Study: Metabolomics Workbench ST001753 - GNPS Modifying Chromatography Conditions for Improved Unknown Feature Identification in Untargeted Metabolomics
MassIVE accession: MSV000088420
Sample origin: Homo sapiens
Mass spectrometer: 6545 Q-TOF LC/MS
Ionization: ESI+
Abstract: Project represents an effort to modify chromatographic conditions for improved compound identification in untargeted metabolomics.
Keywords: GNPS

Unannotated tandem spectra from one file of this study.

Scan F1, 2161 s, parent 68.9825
m/z         intensidad
42.033      100
42.058      4
50.014      12

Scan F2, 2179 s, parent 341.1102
m/z         intensidad
58.961      38
71.051      16
73.046      19
100.111     26
115.087     45
115.138     2
119.045     6
129.020     27
246.805     22
252.842     6
262.803     3
276.836     17
279.106     100
305.071     19
305.857     10
323.097     64

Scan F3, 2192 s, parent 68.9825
m/z         intensidad
40.494      68
40.518      6
41.001      31
41.039      100
41.062      3
42.042      13

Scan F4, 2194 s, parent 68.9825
m/z         intensidad
41.038      8
41.165      10
42.035      100
42.696      5
54.047      36
65.966      48

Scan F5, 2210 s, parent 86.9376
m/z         intensidad
42.966      21
43.018      17
55.934      6
56.965      34
58.960      18
69.934      100
70.941      72

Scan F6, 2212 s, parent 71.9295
m/z         intensidad
40.061      2
42.034      24
44.050      100
55.054      12
55.935      32
55.956      6
56.051      14
57.057      34
70.066      2
71.929      33

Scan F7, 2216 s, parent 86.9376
m/z         intensidad
40.970      16
42.966      37
55.934      16
56.943      14
58.942      6
69.935      100
69.967      4

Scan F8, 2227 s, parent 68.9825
m/z         intensidad
40.329      8
40.987      62
41.003      76
41.038      23
42.034      100
42.060      2
42.293      16
50.585      6

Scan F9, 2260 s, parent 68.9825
m/z         intensidad
41.039      82
41.169      4
42.035      100
65.964      56

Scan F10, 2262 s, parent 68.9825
m/z         intensidad
40.495      100
40.523      6
41.038      4
42.034      48
68.981      7

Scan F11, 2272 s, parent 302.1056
m/z         intensidad
53.040      7
121.046     7
134.060     5
136.074     8
137.076     5
166.870     6
188.070     10
210.090     6
214.087     12
228.098     23
239.087     7
241.096     6
242.096     11
252.866     5
256.096     100
269.784     5
284.106     7
291.263     5

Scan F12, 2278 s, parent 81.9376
m/z         intensidad
40.987      43
53.022      100
53.050      4

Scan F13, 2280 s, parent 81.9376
m/z         intensidad
41.039      100

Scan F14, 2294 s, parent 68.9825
m/z         intensidad
40.495      100
41.039      26
42.033      11
42.279      3
68.984      6

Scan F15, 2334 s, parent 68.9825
m/z         intensidad
40.497      89
40.519      10
40.538      3
42.034      100

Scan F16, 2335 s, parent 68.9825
m/z         intensidad
41.038      100
42.033      20
52.940      14
56.015      30

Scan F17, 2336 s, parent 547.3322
m/z         intensidad
45.035      11
89.059      65
133.085     100
161.120     2
177.113     10
178.113     4
265.165     2
327.192     2
414.840     2
462.689     4
547.333     3

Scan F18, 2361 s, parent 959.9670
m/z         intensidad
375.696     4
727.584     3
951.381     100
951.527     3
959.961     92

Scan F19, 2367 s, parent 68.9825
m/z         intensidad
40.494      100
41.040      84
42.033      9
65.963      32

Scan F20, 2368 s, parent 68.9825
m/z         intensidad
40.986      4
41.039      41
42.034      100
42.060      3

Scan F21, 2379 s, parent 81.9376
m/z         intensidad
49.945      100

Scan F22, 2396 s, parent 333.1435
m/z         intensidad
136.075     62
138.055     28
162.090     39
174.089     100
188.067     37
188.104     25
190.085     91
191.115     56
205.096     35
212.088     42
215.118     61
216.100     34
231.113     65
232.119     26
233.128     36
269.125     61
291.129     55
315.132     96

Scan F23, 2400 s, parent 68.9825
m/z         intensidad
41.002      72
41.038      100

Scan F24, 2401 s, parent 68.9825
m/z         intensidad
42.034      94
65.965      100
65.996      4

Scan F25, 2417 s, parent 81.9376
m/z         intensidad
41.038      50
45.979      100

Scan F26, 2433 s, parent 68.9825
m/z         intensidad
40.495      100
42.033      36
68.985      5

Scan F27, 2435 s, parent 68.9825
m/z         intensidad
41.021      61
41.205      3
52.941      100
52.970      3

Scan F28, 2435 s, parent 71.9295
m/z         intensidad
40.099      2
42.034      59
43.454      16
44.051      100
44.190      2
55.054      9
55.935      41
55.956      29
56.049      30
57.056      23
71.930      40

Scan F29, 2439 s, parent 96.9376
m/z         intensidad
54.937      34
55.054      34
55.069      6
55.945      100
68.980      29
71.010      19
77.949      3
79.936      37
80.011      12

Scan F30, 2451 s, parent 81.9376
m/z         intensidad
55.054      4
66.044      100
66.078      3
66.084      3
67.041      8

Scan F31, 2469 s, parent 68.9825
m/z         intensidad
41.039      48
41.276      8
42.033      100

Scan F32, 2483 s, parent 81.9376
m/z         intensidad
41.038      77
53.002      100
53.030      5
55.934      11

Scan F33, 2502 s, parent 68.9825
m/z         intensidad
41.038      100
68.981      33

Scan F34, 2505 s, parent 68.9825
m/z         intensidad
41.487      100
42.035      94
57.336      38

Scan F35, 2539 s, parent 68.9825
m/z         intensidad
41.038      100
41.062      4
42.280      23
65.965      7
66.121      4

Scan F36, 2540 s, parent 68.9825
m/z         intensidad
42.034      100
42.959      16
65.961      14
68.982      3

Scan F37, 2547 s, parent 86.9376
m/z         intensidad
40.986      7
42.966      29
44.050      29
53.939      64
58.952      27
69.935      100
69.972      2
70.940      15

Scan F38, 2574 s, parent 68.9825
m/z         intensidad
41.003      100
41.020      31
42.034      40

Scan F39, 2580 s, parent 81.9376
m/z         intensidad
41.038      61
55.055      100
67.039      94
67.068      5

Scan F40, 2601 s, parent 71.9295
m/z         intensidad
40.180      7
42.033      16
43.950      5
44.013      10
44.050      100
55.053      11
55.935      48
55.958      28
56.049      4
57.058      28
71.930      50

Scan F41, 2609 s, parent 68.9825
m/z         intensidad
41.002      70
42.033      100
50.013      8
68.986      3

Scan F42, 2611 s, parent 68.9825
m/z         intensidad
41.134      11
42.034      100
42.352      24

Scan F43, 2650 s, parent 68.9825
m/z         intensidad
41.039      93
41.069      4
42.034      100
43.042      61

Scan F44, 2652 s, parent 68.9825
m/z         intensidad
41.038      5
42.034      100
42.058      4
53.939      7
65.962      6

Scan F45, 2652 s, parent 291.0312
m/z         intensidad
117.068     12
129.881     3
145.100     10
161.003     6
164.871     16
165.874     3
167.080     2
173.004     54
187.860     3
199.019     12
201.033     18
201.908     3
215.887     4
240.888     2
245.024     100
246.026     5

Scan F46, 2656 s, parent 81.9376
m/z         intensidad
53.039      26
53.940      34
67.041      100

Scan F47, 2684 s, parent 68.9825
m/z         intensidad
41.040      100
41.068      3
42.035      52
52.941      55
65.964      30

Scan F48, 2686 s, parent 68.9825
m/z         intensidad
42.034      100
65.962      13
68.982      15

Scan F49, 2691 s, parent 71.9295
m/z         intensidad
40.094      5
40.316      5
42.035      50
44.050      100
44.080      2
55.053      10
55.934      43
55.958      11
56.049      10
57.058      12
71.930      19

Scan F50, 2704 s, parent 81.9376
m/z         intensidad
41.025      100
42.034      87
42.060      4
54.045      36
66.045      57

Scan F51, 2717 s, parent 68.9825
m/z         intensidad
40.494      100
40.517      5
41.002      17
41.038      6
41.159      7
42.034      80
42.062      2

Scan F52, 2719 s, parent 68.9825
m/z         intensidad
41.039      56
42.034      100
42.238      11

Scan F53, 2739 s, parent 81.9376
m/z         intensidad
53.037      100
79.054      69
79.092      6

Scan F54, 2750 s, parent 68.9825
m/z         intensidad
41.038      94
42.467      31
53.940      100
53.979      2

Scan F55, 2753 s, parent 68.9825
m/z         intensidad
41.038      100
42.034      66
54.938      97
54.961      4

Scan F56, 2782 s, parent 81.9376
m/z         intensidad
53.040      100
53.059      13
53.077      3
56.965      16
67.031      49
67.062      2

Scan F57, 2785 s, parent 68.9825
m/z         intensidad
65.964      100

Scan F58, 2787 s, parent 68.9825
m/z         intensidad
42.035      89
55.934      100

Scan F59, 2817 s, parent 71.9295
m/z         intensidad
42.034      30
44.050      100
55.935      28
55.957      12
56.049      21
57.056      23
70.064      7
71.930      43

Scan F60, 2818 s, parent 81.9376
m/z         intensidad
40.003      99
40.029      22
54.945      16
77.039      100
77.077      4
80.057      55

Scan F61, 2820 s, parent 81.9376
m/z         intensidad
55.054      67
67.952      100
67.991      5

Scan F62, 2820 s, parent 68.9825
m/z         intensidad
41.038      86
42.033      100
52.940      52

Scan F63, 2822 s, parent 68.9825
m/z         intensidad
42.033      11
42.730      25
65.965      100

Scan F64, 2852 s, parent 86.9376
m/z         intensidad
40.969      6
42.966      16
44.049      21
44.962      25
56.940      11
57.933      26
69.934      100
70.942      43

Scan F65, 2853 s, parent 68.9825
m/z         intensidad
42.034      100
51.938      37

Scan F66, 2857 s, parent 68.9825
m/z         intensidad
41.039      17
42.034      100
52.940      9

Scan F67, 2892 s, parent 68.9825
m/z         intensidad
41.039      100
41.063      4
42.035      13

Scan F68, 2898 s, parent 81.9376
m/z         intensidad
54.042      100
80.059      40

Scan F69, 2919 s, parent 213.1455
m/z         intensidad
68.944      15
69.068      73
77.038      44
83.048      88
84.938      34
92.047      12
109.959     78
109.991     5
122.970     100
123.003     3
129.144     26
136.909     13
152.865     27
155.031     95
182.089     39

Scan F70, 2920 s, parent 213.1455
m/z         intensidad
57.068      4
68.941      6
73.037      19
77.037      20
84.936      19
107.058     22
152.865     21
164.971     9
167.859     18
168.859     25
168.906     2
184.973     10
195.087     31
198.062     9
213.144     100

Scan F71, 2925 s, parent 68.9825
m/z         intensidad
41.039      28
42.034      100
42.059      3
52.941      14
65.964      14

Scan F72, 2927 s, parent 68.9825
m/z         intensidad
42.035      100
52.938      15

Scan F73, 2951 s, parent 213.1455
m/z         intensidad
77.037      5
91.056      30
95.945      15
105.069     12
105.080     8
111.075     12
135.866     46
135.890     5
152.865     57
166.114     21
167.860     81
171.858     34
182.936     100
184.860     53
213.147     43

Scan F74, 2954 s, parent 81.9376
m/z         intensidad
41.038      25
67.041      71
77.039      100
